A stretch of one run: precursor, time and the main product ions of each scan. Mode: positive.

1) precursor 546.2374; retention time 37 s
picco 129.1024: 5 / picco 157.0975: 7 / picco 181.0613: 4 / picco 185.0924: 13 / picco 187.1081: 5 / picco 199.0714: 7 / picco 203.1028: 100 / picco 215.1400: 5 / picco 216.1427: 5 / picco 217.0827: 6 / picco 227.0666: 8 / picco 235.0931: 8 / picco 245.0770: 16 / picco 332.1444: 25

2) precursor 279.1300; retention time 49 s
picco 84.0445: 10 / picco 84.0809: 7 / picco 102.0549: 10 / picco 116.0707: 100 / picco 119.0494: 8 / picco 129.1022: 7 / picco 136.0758: 92 / picco 147.0447: 5 / picco 235.0814: 4 / picco 256.0908: 4 / picco 261.0555: 5 / picco 279.1339: 22

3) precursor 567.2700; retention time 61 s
picco 84.0810: 1 / picco 179.0430: 2 / picco 191.0425: 3 / picco 195.0746: 2 / picco 208.0696: 2 / picco 224.1014: 1 / picco 235.0689: 1 / picco 252.0943: 3 / picco 281.1221: 6 / picco 283.1007: 4 / picco 294.1423: 1 / picco 309.1155: 2 / picco 325.1480: 3 / picco 327.1282: 5 / picco 338.1688: 1 / picco 345.1149: 1 / picco 353.1437: 2 / picco 371.1538: 4 / picco 380.1548: 13 / picco 424.1807: 18 / picco 468.2071: 18 / picco 479.2226: 3 / picco 523.2489: 14 / picco 567.2759: 100

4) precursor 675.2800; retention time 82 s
picco 116.0706: 4 / picco 148.0609: 4 / picco 157.0975: 25 / picco 167.0816: 5 / picco 185.0923: 35 / picco 199.0709: 10 / picco 199.1080: 6 / picco 217.0824: 15 / picco 227.0663: 11 / picco 227.1029: 14 / picco 235.0928: 24 / picco 245.0775: 17 / picco 314.1349: 4 / picco 332.1453: 100 / picco 344.1823: 14

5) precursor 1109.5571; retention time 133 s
picco 86.0967: 9 / picco 126.0552: 4 / picco 183.1496: 6 / picco 211.1445: 5 / picco 217.1187: 40 / picco 229.1550: 15 / picco 296.1602: 10 / picco 314.1708: 100 / picco 391.2357: 4 / picco 419.2291: 5 / picco 427.2556: 11 / picco 617.3307: 9 / picco 635.3405: 5

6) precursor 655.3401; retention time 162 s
picco 84.0811: 2 / picco 86.0965: 6 / picco 120.0804: 3 / picco 129.1027: 1 / picco 147.0766: 2 / picco 183.1499: 4 / picco 211.1447: 3 / picco 226.1197: 3 / picco 229.1559: 3 / picco 235.1060: 3 / picco 244.1300: 4 / picco 245.1320: 1 / picco 316.1643: 3 / picco 326.2084: 3 / picco 334.1746: 3 / picco 362.1706: 3 / picco 459.2221: 13 / picco 556.2754: 35 / picco 655.3438: 100

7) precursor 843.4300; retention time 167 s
picco 86.0967: 2 / picco 124.0519: 2 / picco 148.1302: 2 / picco 185.9229: 2 / picco 407.2275: 10 / picco 431.2403: 2 / picco 504.2810: 22 / picco 544.0505: 2 / picco 603.3525: 14 / picco 744.3550: 18 / picco 843.4227: 100

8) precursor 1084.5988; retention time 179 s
picco 169.1340: 37 / picco 195.1117: 7 / picco 197.1289: 51 / picco 213.1235: 6 / picco 230.1134: 12 / picco 263.1396: 70 / picco 296.1972: 21 / picco 298.1767: 8 / picco 360.1923: 100 / picco 379.2350: 7 / picco 626.3469: 7 / picco 664.4201: 7 / picco 707.4049: 9 / picco 908.9229: 8 / picco 1007.4807: 8

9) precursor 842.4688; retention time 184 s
picco 156.1386: 100 / picco 199.1081: 39 / picco 217.1341: 37 / picco 227.1033: 68 / picco 227.1762: 35 / picco 229.1186: 18 / picco 245.1326: 15 / picco 255.1710: 38 / picco 344.1822: 98 / picco 352.2234: 4 / picco 491.2523: 7 / picco 499.2917: 8 / picco 588.3038: 32

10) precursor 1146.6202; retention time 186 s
picco 222.8884: 2 / picco 299.8675: 3 / picco 534.3037: 12 / picco 639.0787: 3 / picco 647.3916: 4 / picco 692.4045: 4 / picco 700.8174: 3 / picco 775.4343: 3 / picco 913.7352: 4 / picco 1001.5439: 5 / picco 1047.5425: 15 / picco 1146.6206: 100

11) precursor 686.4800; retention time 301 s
picco 83.0859: 4 / picco 95.0855: 6 / picco 120.9662: 66 / picco 164.0086: 100 / picco 523.4715: 23 / picco 545.4537: 27 / picco 643.4317: 18 / picco 686.4712: 22

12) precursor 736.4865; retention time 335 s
picco 95.0859: 2 / picco 124.9379: 13 / picco 136.1368: 1 / picco 142.9486: 2 / picco 167.9800: 34 / picco 176.9930: 5 / picco 185.9906: 7 / picco 226.0222: 2 / picco 287.1975: 2 / picco 315.2270: 6 / picco 401.2082: 14 / picco 423.1896: 8 / picco 429.2384: 3 / picco 451.2202: 3 / picco 466.2316: 9 / picco 494.2604: 2 / picco 595.5563: 9 / picco 693.4465: 2 / picco 714.1899: 2 / picco 736.4893: 100

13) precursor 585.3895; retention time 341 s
picco 89.0600: 4 / picco 171.0656: 15 / picco 205.1706: 10 / picco 289.1905: 5 / picco 317.1870: 16 / picco 335.1957: 21 / picco 361.2370: 8 / picco 421.2568: 100 / picco 544.0812: 20 / picco 585.3896: 69

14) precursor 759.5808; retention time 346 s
picco 110.9713: 2 / picco 112.1378: 1 / picco 114.9672: 1 / picco 195.0028: 13 / picco 254.2649: 1 / picco 290.0880: 1 / picco 305.8348: 1 / picco 524.5590: 1 / picco 535.3224: 11 / picco 565.5158: 2 / picco 636.4819: 1 / picco 647.4507: 27 / picco 693.0065: 1 / picco 759.5764: 100

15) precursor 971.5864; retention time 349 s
picco 144.1260: 4 / picco 219.1744: 28 / picco 240.8088: 5 / picco 301.1773: 8 / picco 356.8164: 6 / picco 369.2042: 26 / picco 370.8690: 5 / picco 703.4169: 7 / picco 858.4588: 9 / picco 869.5123: 9 / picco 897.5098: 100 / picco 938.5910: 57 / picco 953.5681: 7 / picco 971.5792: 63

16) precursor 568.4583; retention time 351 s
picco 102.0915: 18 / picco 123.1167: 25 / picco 284.1511: 5 / picco 311.2944: 46 / picco 368.3528: 100 / picco 568.4620: 55

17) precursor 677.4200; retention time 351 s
picco 222.2707: 4 / picco 245.9808: 4 / picco 247.0931: 4 / picco 251.0917: 5 / picco 279.0856: 6 / picco 436.6852: 4 / picco 487.7775: 5 / picco 505.2790: 19 / picco 565.2946: 7 / picco 617.4048: 28 / picco 677.4238: 100

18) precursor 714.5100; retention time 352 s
picco 79.0758: 6 / picco 98.8975: 6 / picco 120.9666: 57 / picco 164.0085: 100 / picco 176.9923: 7 / picco 551.5049: 21 / picco 573.4862: 28 / picco 671.4603: 29 / picco 714.5016: 30

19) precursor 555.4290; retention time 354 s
picco 118.8645: 19 / picco 176.8902: 17 / picco 331.1636: 30 / picco 391.2814: 68 / picco 404.1646: 19 / picco 443.2891: 100

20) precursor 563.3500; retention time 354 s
picco 151.0759: 11 / picco 179.0707: 29 / picco 197.0812: 47 / picco 239.0920: 11 / picco 391.2054: 5 / picco 503.3335: 40 / picco 563.3522: 100

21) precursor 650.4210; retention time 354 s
picco 96.0947: 5 / picco 284.1496: 27 / picco 396.2749: 6 / picco 478.2730: 10 / picco 486.3487: 6 / picco 509.4621: 7 / picco 545.0201: 6 / picco 568.4249: 23 / picco 590.4040: 55 / picco 650.4229: 100

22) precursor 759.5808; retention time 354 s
picco 195.0038: 19 / picco 261.9986: 3 / picco 281.8755: 4 / picco 292.0806: 3 / picco 334.2871: 3 / picco 647.4512: 13 / picco 690.5247: 3 / picco 759.5797: 100

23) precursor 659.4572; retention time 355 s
picco 139.1231: 8 / picco 223.1448: 21 / picco 228.1392: 2 / picco 246.1501: 2 / picco 269.1497: 29 / picco 292.1558: 5 / picco 293.1582: 4 / picco 335.2710: 6 / picco 353.2076: 14 / picco 357.2524: 4 / picco 381.2754: 11 / picco 443.3275: 7 / picco 465.3344: 13 / picco 487.3188: 9 / picco 577.4571: 11 / picco 599.4404: 51 / picco 659.4555: 100

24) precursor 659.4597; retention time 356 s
picco 223.1458: 8 / picco 269.1501: 14 / picco 290.8732: 2 / picco 313.1888: 2 / picco 333.1413: 2 / picco 353.2068: 7 / picco 443.3243: 3 / picco 465.3357: 8 / picco 487.3176: 7 / picco 577.4609: 11 / picco 599.4395: 31 / picco 636.4675: 2 / picco 659.4658: 100

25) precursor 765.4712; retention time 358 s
picco 91.9254: 5 / picco 113.0619: 4 / picco 201.0916: 5 / picco 219.1012: 8 / picco 237.1126: 4 / picco 247.0969: 8 / picco 265.1066: 17 / picco 283.1178: 24 / picco 458.6931: 5 / picco 521.3973: 100 / picco 765.4734: 47

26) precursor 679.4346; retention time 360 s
picco 165.0912: 4 / picco 175.0758: 2 / picco 193.0862: 32 / picco 211.0967: 11 / picco 221.0819: 18 / picco 239.0917: 49 / picco 257.1023: 24 / picco 313.1642: 3 / picco 501.8093: 3 / picco 538.4886: 16 / picco 619.4188: 3 / picco 679.4399: 100

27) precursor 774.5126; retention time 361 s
picco 131.0494: 2 / picco 215.1451: 1 / picco 216.1016: 1 / picco 242.1544: 11 / picco 243.1381: 5 / picco 248.0312: 2 / picco 252.1363: 1 / picco 260.1645: 9 / picco 261.1490: 4 / picco 266.0405: 5 / picco 270.1496: 12 / picco 288.1595: 14 / picco 298.1463: 1 / picco 306.1703: 7 / picco 316.1536: 8 / picco 334.1649: 13 / picco 352.1763: 6 / picco 430.2211: 2 / picco 459.2724: 2 / picco 519.2922: 2 / picco 542.3513: 8 / picco 602.3685: 6 / picco 654.4745: 6 / picco 658.4261: 1 / picco 706.0266: 1 / picco 714.4902: 15 / picco 724.2925: 1 / picco 774.5136: 100

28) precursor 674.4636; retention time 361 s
picco 96.9399: 3 / picco 109.8830: 3 / picco 111.8887: 3 / picco 171.0651: 6 / picco 189.0965: 3 / picco 202.1219: 3 / picco 208.1341: 4 / picco 213.1012: 3 / picco 230.1181: 4 / picco 248.1276: 4 / picco 250.1432: 6 / picco 293.1731: 14 / picco 294.1334: 34 / picco 312.1437: 4 / picco 335.2197: 44 / picco 342.0442: 3 / picco 350.1991: 4 / picco 361.2364: 4 / picco 391.2818: 30 / picco 417.3018: 4 / picco 420.8379: 3 / picco 421.2560: 24 / picco 477.3204: 5 / picco 533.3871: 3 / picco 562.3227: 3 / picco 635.2756: 3 / picco 674.4613: 100

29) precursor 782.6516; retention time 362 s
picco 78.9877: 5 / picco 119.9293: 6 / picco 123.0096: 6 / picco 163.0755: 15 / picco 181.0500: 39 / picco 207.0657: 11 / picco 209.0813: 24 / picco 253.0708: 100 / picco 271.0827: 13 / picco 580.8198: 7 / picco 597.0287: 7

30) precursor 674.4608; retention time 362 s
picco 105.0226: 2 / picco 136.1113: 3 / picco 176.0052: 3 / picco 198.9133: 3 / picco 208.1333: 15 / picco 250.1445: 24 / picco 293.1718: 31 / picco 293.7363: 3 / picco 294.1330: 25 / picco 312.1448: 13 / picco 321.3267: 4 / picco 335.2195: 12 / picco 350.1988: 5 / picco 375.9520: 3 / picco 421.2568: 12 / picco 557.0845: 4 / picco 674.4618: 100

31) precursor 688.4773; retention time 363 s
picco 161.0601: 2 / picco 164.0089: 1 / picco 174.1273: 2 / picco 189.1279: 1 / picco 216.1005: 3 / picco 216.1387: 10 / picco 217.1229: 3 / picco 218.1551: 2 / picco 234.1487: 6 / picco 235.1343: 1 / picco 244.1337: 14 / picco 262.1437: 7 / picco 272.1286: 3 / picco 280.1543: 4 / picco 290.1386: 8 / picco 305.1724: 5 / picco 308.1486: 12 / picco 400.2486: 2 / picco 404.2041: 7 / picco 433.2596: 3 / picco 460.2691: 1 / picco 516.3303: 20 / picco 572.3934: 2 / picco 576.3519: 7 / picco 628.4562: 24 / picco 688.4774: 100

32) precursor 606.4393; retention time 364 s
picco 149.0968: 6 / picco 164.1246: 4 / picco 172.1137: 6 / picco 189.1279: 22 / picco 190.1230: 15 / picco 217.1230: 46 / picco 230.1548: 4 / picco 234.1491: 5 / picco 235.1341: 28 / picco 258.1487: 86 / picco 276.1595: 100 / picco 304.1557: 5 / picco 322.1647: 51 / picco 336.1813: 36 / picco 364.1763: 26 / picco 434.2909: 84 / picco 494.3078: 8 / picco 550.6747: 4

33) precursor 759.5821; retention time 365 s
picco 162.1188: 1 / picco 185.0123: 1 / picco 195.0030: 22 / picco 423.1974: 2 / picco 460.5483: 2 / picco 467.4341: 1 / picco 505.3770: 1 / picco 506.2454: 1 / picco 535.3273: 3 / picco 647.4512: 13 / picco 759.5772: 100

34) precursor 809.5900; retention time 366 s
picco 138.0549: 20 / picco 159.9400: 5 / picco 346.1654: 28 / picco 364.1778: 19 / picco 420.2419: 8 / picco 476.0717: 8 / picco 809.5967: 100

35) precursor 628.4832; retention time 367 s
picco 133.0650: 4 / picco 179.0706: 5 / picco 207.0654: 16 / picco 225.0763: 100 / picco 281.1375: 8 / picco 299.1481: 7 / picco 304.1529: 11 / picco 322.1648: 29 / picco 411.2714: 5 / picco 446.3748: 4

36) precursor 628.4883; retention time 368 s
picco 133.0643: 7 / picco 179.0706: 8 / picco 207.0660: 12 / picco 225.0764: 100 / picco 226.8681: 6 / picco 276.1602: 8 / picco 281.1382: 7 / picco 304.1558: 9 / picco 322.1650: 63 / picco 434.2889: 7

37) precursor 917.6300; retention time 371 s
picco 198.9747: 6 / picco 249.8346: 5 / picco 259.0969: 7 / picco 268.0990: 6 / picco 287.0903: 12 / picco 305.1014: 10 / picco 325.2629: 5 / picco 333.0982: 8 / picco 351.1078: 21 / picco 745.4880: 8 / picco 917.6377: 100

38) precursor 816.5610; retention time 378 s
picco 125.9378: 5 / picco 235.8608: 6 / picco 270.1504: 6 / picco 293.1718: 34 / picco 362.1600: 9 / picco 443.1811: 6 / picco 644.4131: 10 / picco 709.2755: 6 / picco 816.5605: 100

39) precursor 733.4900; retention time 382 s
picco 139.9561: 3 / picco 161.0964: 4 / picco 189.0916: 4 / picco 195.0036: 6 / picco 205.0862: 5 / picco 207.1016: 11 / picco 233.0822: 10 / picco 235.0975: 25 / picco 237.0766: 3 / picco 251.0927: 6 / picco 279.0879: 20 / picco 297.0963: 13 / picco 449.2159: 5 / picco 561.3417: 4 / picco 621.3557: 6 / picco 673.4644: 15 / picco 733.4857: 100

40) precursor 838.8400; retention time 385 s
picco 90.9768: 28 / picco 158.9646: 53 / picco 226.9301: 6 / picco 226.9518: 100 / picco 362.9277: 26 / picco 430.9140: 18

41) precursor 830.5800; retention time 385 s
picco 176.7941: 5 / picco 242.1534: 8 / picco 260.1651: 21 / picco 288.1603: 21 / picco 334.1651: 9 / picco 338.4009: 5 / picco 345.8270: 6 / picco 486.2835: 5 / picco 598.4088: 7 / picco 658.4291: 6 / picco 770.5565: 20 / picco 830.5772: 100

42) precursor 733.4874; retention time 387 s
picco 187.0757: 7 / picco 189.0909: 3 / picco 195.0034: 7 / picco 205.0864: 6 / picco 207.1022: 3 / picco 215.0712: 3 / picco 217.0873: 2 / picco 223.0963: 2 / picco 233.0813: 17 / picco 235.0962: 5 / picco 237.0761: 6 / picco 251.0907: 11 / picco 261.0766: 14 / picco 279.0863: 35 / picco 297.0968: 17 / picco 353.1611: 2 / picco 478.1580: 1 / picco 561.3455: 5 / picco 621.3609: 2 / picco 673.4699: 6 / picco 721.3043: 1 / picco 733.4869: 100

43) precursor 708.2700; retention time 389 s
picco 167.9799: 27 / picco 242.9480: 4 / picco 401.2082: 10 / picco 466.2311: 7 / picco 595.1434: 6 / picco 651.2076: 20 / picco 667.2384: 100 / picco 669.2250: 7 / picco 708.2634: 21

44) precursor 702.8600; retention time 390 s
picco 90.9767: 27 / picco 158.9647: 60 / picco 226.9522: 100 / picco 294.9398: 7 / picco 362.9272: 28 / picco 367.3512: 4 / picco 644.0347: 5

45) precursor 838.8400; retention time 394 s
picco 90.9768: 23 / picco 158.9644: 38 / picco 226.9521: 100 / picco 362.9261: 24 / picco 430.9169: 25

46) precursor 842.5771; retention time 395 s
picco 179.2073: 4 / picco 225.1178: 4 / picco 254.1541: 16 / picco 261.2034: 4 / picco 272.1659: 5 / picco 273.1486: 6 / picco 282.1487: 14 / picco 300.1588: 17 / picco 318.1707: 15 / picco 342.2150: 5 / picco 346.1655: 16 / picco 364.1735: 5 / picco 621.3279: 4 / picco 782.5616: 5 / picco 842.5763: 100

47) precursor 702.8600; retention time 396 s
picco 90.9768: 34 / picco 158.9645: 47 / picco 226.9519: 100 / picco 362.9261: 17

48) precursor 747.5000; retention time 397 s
picco 177.0917: 6 / picco 205.0862: 31 / picco 223.0968: 6 / picco 233.0818: 8 / picco 251.0916: 100 / picco 269.1005: 13 / picco 747.5026: 82

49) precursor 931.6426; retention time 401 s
picco 91.9308: 6 / picco 120.0355: 5 / picco 185.2288: 6 / picco 213.0921: 6 / picco 231.1019: 12 / picco 237.0088: 6 / picco 259.0959: 42 / picco 287.0919: 8 / picco 305.1019: 29 / picco 323.1119: 28 / picco 340.9658: 6 / picco 493.1086: 6 / picco 518.4942: 6 / picco 622.9764: 6 / picco 749.8497: 6 / picco 759.5051: 9 / picco 871.6344: 11 / picco 931.6489: 100

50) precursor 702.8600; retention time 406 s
picco 90.9769: 31 / picco 158.9644: 47 / picco 226.9519: 100 / picco 294.9377: 4 / picco 362.9272: 16 / picco 430.9136: 5

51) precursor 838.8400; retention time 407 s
picco 90.9768: 38 / picco 158.9644: 42 / picco 226.9521: 100 / picco 362.9248: 20 / picco 811.9375: 4

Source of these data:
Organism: Bacillus subtilis
Mass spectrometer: Q Exactive
Preparation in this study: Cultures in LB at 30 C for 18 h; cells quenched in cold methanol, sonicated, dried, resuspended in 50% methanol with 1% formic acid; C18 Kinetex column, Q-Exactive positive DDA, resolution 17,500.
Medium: LB
Title: Bacilus subtilis fungus interaction II
Accession: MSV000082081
